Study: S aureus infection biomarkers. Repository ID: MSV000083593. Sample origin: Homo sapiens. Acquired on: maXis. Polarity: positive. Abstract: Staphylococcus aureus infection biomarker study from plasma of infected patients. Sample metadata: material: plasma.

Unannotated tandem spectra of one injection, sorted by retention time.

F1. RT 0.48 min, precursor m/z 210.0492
strong (>30%): 118.066 120.044 132.044 146.059
medium (5-30%): 91.056 93.053 94.050 94.065 95.071 99.008 117.030 117.059 136.075 147.062 165.068 174.056 175.055
weak (<5%): 128.046 142.064

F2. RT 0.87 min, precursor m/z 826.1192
strong (>30%): 188.070 622.029
medium (5-30%): 189.072 205.095 623.031
weak (<5%): 146.060 644.010

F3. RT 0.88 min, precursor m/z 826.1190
strong (>30%): 188.069 622.028
medium (5-30%): 189.071 205.096 623.026
weak (<5%): 146.062 159.089 203.052 206.103 540.009 644.008

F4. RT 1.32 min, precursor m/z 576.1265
strong (>30%): 210.043 228.051 254.032 272.042 415.079
medium (5-30%): 174.020 192.034 218.010 224.026 229.058 236.018 255.037 327.100 345.106 353.070 371.082 397.071 416.088
weak (<5%): 105.033 202.056 296.060 355.972

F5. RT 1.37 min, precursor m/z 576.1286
strong (>30%): 228.053 254.032 272.045
medium (5-30%): 105.033 174.023 192.029 210.042 218.011 236.023 237.036 255.039 327.103 328.099 345.113 346.109 353.081 358.057 371.092 397.071 398.071 415.082 416.083

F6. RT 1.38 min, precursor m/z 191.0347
strong (>30%): 116.048 162.055
medium (5-30%): 134.059 144.044 162.030 163.058
weak (<5%): 107.046 117.033 146.054

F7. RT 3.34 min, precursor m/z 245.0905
strong (>30%): 115.055 170.061
medium (5-30%): 142.065 171.064
weak (<5%): 116.056 143.069

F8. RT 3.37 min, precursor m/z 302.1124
strong (>30%): 128.051 146.061
medium (5-30%): 147.063 173.071 174.057
weak (<5%): 129.050 175.055 211.087 285.086

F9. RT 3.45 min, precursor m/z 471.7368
strong (>30%): 110.071 159.092 296.150 306.120 324.144
medium (5-30%): 86.095 130.064 132.102 165.076 169.074 170.059 173.128 195.088 216.102 224.118 279.126 288.110 297.152 316.128 325.145 435.179 453.185

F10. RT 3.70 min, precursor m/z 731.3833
strong (>30%): 731.389
medium (5-30%): 129.099 146.069 193.093 622.039
weak (<5%): 102.055 557.130 596.503

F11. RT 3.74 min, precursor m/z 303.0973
strong (>30%): 128.048 146.057
medium (5-30%): 147.058 174.050
weak (<5%): 130.999 135.042 156.041 173.069 175.033 212.095 239.079

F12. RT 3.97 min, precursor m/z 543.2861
strong (>30%): 141.015 253.195 271.203 313.214 331.226 332.227
medium (5-30%): 95.081 159.023 159.112 161.095 175.114 231.122 255.204 265.189 267.209 272.216 273.207 283.202 295.204 314.219 349.233 541.242

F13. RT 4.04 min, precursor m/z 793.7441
strong (>30%): 213.088 284.123 339.202 514.181
medium (5-30%): 101.073 110.073 169.134 183.149 185.056 185.092 197.128 203.065 211.143 214.093 230.114 231.056 263.140 285.127 328.112 443.144 763.930 764.427

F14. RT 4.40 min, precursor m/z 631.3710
strong (>30%): 401.303
medium (5-30%): 145.087 147.113 171.118 197.129 213.166 227.183 241.194 253.196 254.198 255.207 345.146 365.281 383.293 402.311 419.319 420.317
weak (<5%): 163.148 201.165 225.163 281.227 347.272

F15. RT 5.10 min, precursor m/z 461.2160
strong (>30%): 215.104 225.126 267.175
medium (5-30%): 135.123 145.103 169.096 173.059 174.061 183.084 197.095 213.147 216.110 226.131 243.137 258.949 268.142 268.179 285.178 285.252 286.181 286.977
weak (<5%): 242.131

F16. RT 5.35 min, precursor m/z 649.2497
strong (>30%): 299.139
medium (5-30%): 300.143 326.124
weak (<5%): 239.124 255.111 269.099 271.145 282.111 282.131 284.105 285.120 286.128 298.132 301.123 327.135 412.156 428.162 429.171 622.031 649.257

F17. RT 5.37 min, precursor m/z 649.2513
strong (>30%): 299.138
medium (5-30%): 300.143 301.116 326.124
weak (<5%): 120.076 229.086 240.125 255.110 269.150 271.137 282.114 285.123 286.130 297.131 302.121 311.136 315.091 327.131 383.155 412.166 428.153 649.246

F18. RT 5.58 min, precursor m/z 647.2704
strong (>30%): 299.138
medium (5-30%): 190.086 205.097 255.111 285.121 286.127 300.140 301.116 327.131 441.164 443.180 647.270
weak (<5%): 257.126 271.105 283.114 284.114 317.112 326.126 329.149 413.176 442.169 515.229

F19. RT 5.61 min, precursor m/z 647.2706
strong (>30%): 299.139
medium (5-30%): 115.038 187.092 190.085 255.108 283.098 286.127 300.142 301.116 301.143 327.133 329.152 413.166 441.153 443.187 647.266
weak (<5%): 243.112 281.126 313.154 383.159 442.162 515.230

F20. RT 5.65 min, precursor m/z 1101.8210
strong (>30%): 120.079 136.074 248.122 416.212
medium (5-30%): 87.057 129.101 147.073 169.094 181.057 216.092 219.153 230.114 249.130 311.172 381.170 398.205 399.208 417.209 440.222 441.206 544.275 702.340

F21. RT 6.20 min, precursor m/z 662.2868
strong (>30%): 313.154
medium (5-30%): 184.068 190.086 205.096 206.097 255.110 287.140 300.144 301.153 313.102 314.156 315.126 315.155 341.150 455.177 457.191 529.244 662.285
weak (<5%): 115.035 283.112 330.167 456.187

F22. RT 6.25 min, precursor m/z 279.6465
strong (>30%): 125.001 184.074 190.963 216.977
medium (5-30%): 86.097 98.985 104.108 105.072 110.975 112.993 131.003 136.930 162.945 165.007 172.953 180.958 181.027 185.077 189.042 198.967 228.977 240.097

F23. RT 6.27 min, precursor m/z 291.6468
strong (>30%): 104.107 125.000 184.073 190.962 216.975
medium (5-30%): 86.094 112.990 130.999 136.933 146.994 154.939 162.945 163.015 166.061 172.951 180.958 181.023 198.965 215.060 217.981 228.980 240.096

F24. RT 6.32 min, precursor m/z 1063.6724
strong (>30%): 184.070 520.333 544.333 1063.667
medium (5-30%): 104.104 502.323 521.336 545.336
weak (<5%): 185.073 522.339 526.324 542.315 546.339

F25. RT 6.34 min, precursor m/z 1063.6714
strong (>30%): 184.072 520.338 544.339
medium (5-30%): 104.106 502.327 521.342 542.320 545.342 1063.672
weak (<5%): 185.075 483.248 522.345 526.327 543.325 546.346

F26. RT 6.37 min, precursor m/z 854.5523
strong (>30%): 104.106 483.248 542.321
medium (5-30%): 484.250 543.325
weak (<5%): 105.110 146.981 337.271 485.255 544.328

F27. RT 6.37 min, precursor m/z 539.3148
strong (>30%): 104.107 483.247
medium (5-30%): 146.982 184.072 337.208 337.273 439.226 473.207 484.248
weak (<5%): 105.106 125.089 216.986 236.981 240.098 258.040 258.115 319.185 355.210 494.164 502.198 502.261 502.327

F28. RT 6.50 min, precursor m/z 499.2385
strong (>30%): 184.072 338.154 380.201 406.179
medium (5-30%): 185.075 238.100 306.128 320.143 321.146 339.156 346.124 381.204 407.184
weak (<5%): 104.106 124.999 250.102 276.115 280.148 292.148 337.145 364.136 382.203

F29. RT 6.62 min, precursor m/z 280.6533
strong (>30%): 125.000 184.072 190.962
medium (5-30%): 86.090 93.075 104.106 118.918 128.988 131.002 136.932 154.938 162.945 165.008 166.063 172.953 180.965 181.026 198.967 216.981 228.979 240.102 273.130

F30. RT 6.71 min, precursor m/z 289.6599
strong (>30%): 124.998 184.071 188.924 214.937 237.994 256.002
medium (5-30%): 104.109 164.984 181.023 196.927 206.927 213.953 216.984 231.926 232.933 240.098 240.956 252.966 256.996 270.956 272.994 274.016

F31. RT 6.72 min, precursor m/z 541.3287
strong (>30%): 104.105 485.267
medium (5-30%): 146.979 184.072 240.097 339.220 339.288 475.213 486.267 504.349
weak (<5%): 86.096 198.966 216.974 334.959 340.288 441.237 445.214 445.272 476.210 501.236 504.282 505.352

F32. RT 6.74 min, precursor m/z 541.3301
strong (>30%): 104.106 339.287 485.260
medium (5-30%): 86.098 105.106 146.980 184.074 216.978 240.099 339.219 441.232 475.212 486.259 504.348
weak (<5%): 125.001 198.970 273.002 340.296 424.231 445.278 504.272 505.337

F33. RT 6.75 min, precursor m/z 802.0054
strong (>30%): 104.108 184.073 485.264
medium (5-30%): 105.112 147.056 185.076 339.291 486.258 504.336 522.351 544.332 545.331 560.289
weak (<5%): 146.978 285.030 445.282 487.263 501.223 561.290

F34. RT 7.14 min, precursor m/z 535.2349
strong (>30%): 535.236
medium (5-30%): 104.105 184.071
weak (<5%): 86.097 109.102 125.003 163.024 185.077 225.099 240.095 325.238 533.216 533.376

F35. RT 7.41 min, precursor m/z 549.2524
strong (>30%): 184.073 549.250
medium (5-30%): 104.104 185.072 258.115
weak (<5%): 99.081 128.981 130.113 146.987 266.039 367.323 369.337 487.277 509.262 511.328 532.374

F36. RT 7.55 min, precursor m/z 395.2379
strong (>30%): 184.070 303.183 395.238
medium (5-30%): 124.995 131.083 174.987 185.071 231.213 253.919 264.266 267.166 285.173 303.131 304.180 321.199 372.909 393.231

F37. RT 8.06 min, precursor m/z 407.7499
strong (>30%): 184.072
medium (5-30%): 98.983 124.999 140.984 153.018 163.014 167.003 169.016 170.992 171.029 174.989 176.984 181.022 185.012 185.081 189.007 203.019 227.031 262.252 264.268 334.169 335.164

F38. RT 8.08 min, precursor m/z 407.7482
strong (>30%): 184.074
medium (5-30%): 86.096 98.980 109.098 124.998 155.010 157.017 163.015 167.005 169.017 170.995 174.988 181.029 183.031 185.011 189.009 191.010 201.022 258.000 262.250 264.270 334.179

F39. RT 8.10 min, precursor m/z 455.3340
strong (>30%): 455.331
medium (5-30%): 102.094 184.072 283.991

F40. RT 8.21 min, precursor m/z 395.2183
strong (>30%): 142.999 173.007 174.991 176.987 177.006 189.005
medium (5-30%): 116.974 130.999 145.016 149.008 150.955 157.017 167.037 170.993 185.011 187.029 191.000 198.999 199.026 203.021 205.014 367.195

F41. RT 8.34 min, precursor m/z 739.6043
strong (>30%): 184.072 381.296
medium (5-30%): 382.301
weak (<5%): 185.076 383.304

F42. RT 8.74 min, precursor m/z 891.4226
strong (>30%): 891.418
medium (5-30%): 118.095 147.045 184.076 191.072 235.100 262.050 284.004 285.001 285.997 341.298 404.232 604.604 627.542 628.542

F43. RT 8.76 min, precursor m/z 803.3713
strong (>30%): 184.072 803.370
medium (5-30%): 185.076
weak (<5%): 124.997 147.045 623.498

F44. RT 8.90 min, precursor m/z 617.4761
strong (>30%): 264.266 617.476
medium (5-30%): 138.053 168.065 204.083 252.270 265.270 337.233 338.242 339.249 340.251 351.966 475.997 540.018 615.454
weak (<5%): 144.063 187.079 205.083 253.270 282.281 335.221 477.989

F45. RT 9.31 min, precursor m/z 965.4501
strong (>30%): 965.443
medium (5-30%): 147.047 148.047 191.070 195.048
weak (<5%): 124.123 147.028 177.115 188.099 221.144 232.135 249.140 263.230 397.256 569.312

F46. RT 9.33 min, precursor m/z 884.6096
strong (>30%): 884.607
medium (5-30%): 147.048 305.979
weak (<5%): 146.983 175.143 184.071 185.072 235.104 262.953 268.000 269.001 283.016 283.995 306.981 341.299 603.530 604.539 627.533 722.545 881.395 882.386 882.494

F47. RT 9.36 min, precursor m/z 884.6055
strong (>30%): 305.978 884.612
medium (5-30%): 147.045 184.075 191.068 283.020 284.000 306.982 307.981 341.299 627.542 882.488
weak (<5%): 104.103 133.081 145.068 177.108 233.118 264.266 266.999 268.004 282.003 347.110

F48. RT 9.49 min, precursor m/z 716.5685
strong (>30%): 184.073 264.268
medium (5-30%): 252.270 265.273 282.282 518.497 536.511
weak (<5%): 125.002 147.045 185.079 247.242 254.244 272.260 283.283 506.512 507.495 519.500 520.513 537.514

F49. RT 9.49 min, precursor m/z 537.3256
strong (>30%): 253.044 282.283 309.106 365.167
medium (5-30%): 147.117 254.041 255.051 271.049 281.296 283.281 310.110 311.106 327.119 363.161 366.170 383.180 421.233 499.280
weak (<5%): 264.275 365.098 422.230 497.284

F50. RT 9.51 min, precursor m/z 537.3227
strong (>30%): 253.042 282.280 309.105 365.167
medium (5-30%): 91.057 147.114 254.047 256.264 271.050 281.297 283.277 310.106 363.175 366.174 421.234 499.275
weak (<5%): 177.012 252.057 255.053 311.293 383.184 422.233

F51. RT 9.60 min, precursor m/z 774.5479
strong (>30%): 184.072 385.272
medium (5-30%): 185.074 386.275 390.275
weak (<5%): 109.094 119.082 186.078 292.298 387.280 391.278 633.532

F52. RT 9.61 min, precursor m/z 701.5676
strong (>30%): 184.071 264.266
medium (5-30%): 185.069 252.265 265.268 282.277 299.064 520.507
weak (<5%): 86.099 109.101 148.045 195.059 223.053 355.068 359.029 490.499 502.447 502.492 504.513 521.505 682.528

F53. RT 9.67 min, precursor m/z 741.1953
strong (>30%): 167.054 184.072 239.092 299.059 359.028
medium (5-30%): 147.066 149.043 225.042 240.097 281.050 285.014 300.062 301.058 313.273 341.016 344.976 355.069 360.029 361.023 415.036 416.035 599.506

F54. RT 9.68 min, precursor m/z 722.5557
strong (>30%): 184.073 722.553
medium (5-30%): 185.075
weak (<5%): 167.053 184.035 186.075 264.267 285.295 337.271 562.520 720.579

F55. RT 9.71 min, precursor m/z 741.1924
strong (>30%): 184.073 299.060
medium (5-30%): 149.044 167.055 225.043 239.095 281.049 285.007 300.064 301.059 313.270 314.277 341.022 344.974 356.078 359.025 360.029 361.020 415.043 417.028 599.498 600.494

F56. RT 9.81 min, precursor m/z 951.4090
strong (>30%): 184.069 951.410
medium (5-30%): 147.045 191.071
weak (<5%): 597.491 723.486 782.578 949.706

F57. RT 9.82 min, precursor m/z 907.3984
strong (>30%): 305.978 907.385
medium (5-30%): 145.073 147.048 184.071 283.014 306.978
weak (<5%): 165.059 191.072 225.038 233.130 239.098 284.009 303.991 638.241

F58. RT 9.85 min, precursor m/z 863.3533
strong (>30%): 863.359
medium (5-30%): 145.066 147.050 184.073 185.074 225.036 264.273 265.269 284.002 623.510 806.575
weak (<5%): 117.096 124.076 146.070 239.117 251.058 268.005 305.961 339.289 603.520

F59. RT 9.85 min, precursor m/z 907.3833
strong (>30%): 305.978 907.375
medium (5-30%): 147.044 184.076 189.089 233.121 283.017 284.001 303.981 306.980 307.970
weak (<5%): 169.028 478.329 637.478

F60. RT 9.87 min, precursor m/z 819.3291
strong (>30%): 184.071
medium (5-30%): 185.075 819.330
weak (<5%): 125.000 146.980 147.045 167.054 429.086 758.512

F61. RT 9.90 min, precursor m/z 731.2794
strong (>30%): 184.071 731.282
medium (5-30%): 77.009 239.099 337.282
weak (<5%): 125.000 338.280 587.495

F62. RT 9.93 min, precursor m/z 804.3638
strong (>30%): 184.070
medium (5-30%): 146.979 147.046 164.986 185.074 189.080 269.135 601.513 602.510 623.495 624.505 625.513 747.481

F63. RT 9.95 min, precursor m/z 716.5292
strong (>30%): 184.073 575.503
medium (5-30%): 123.115 189.162 393.231 497.279 576.502 577.518
weak (<5%): 107.087 239.231
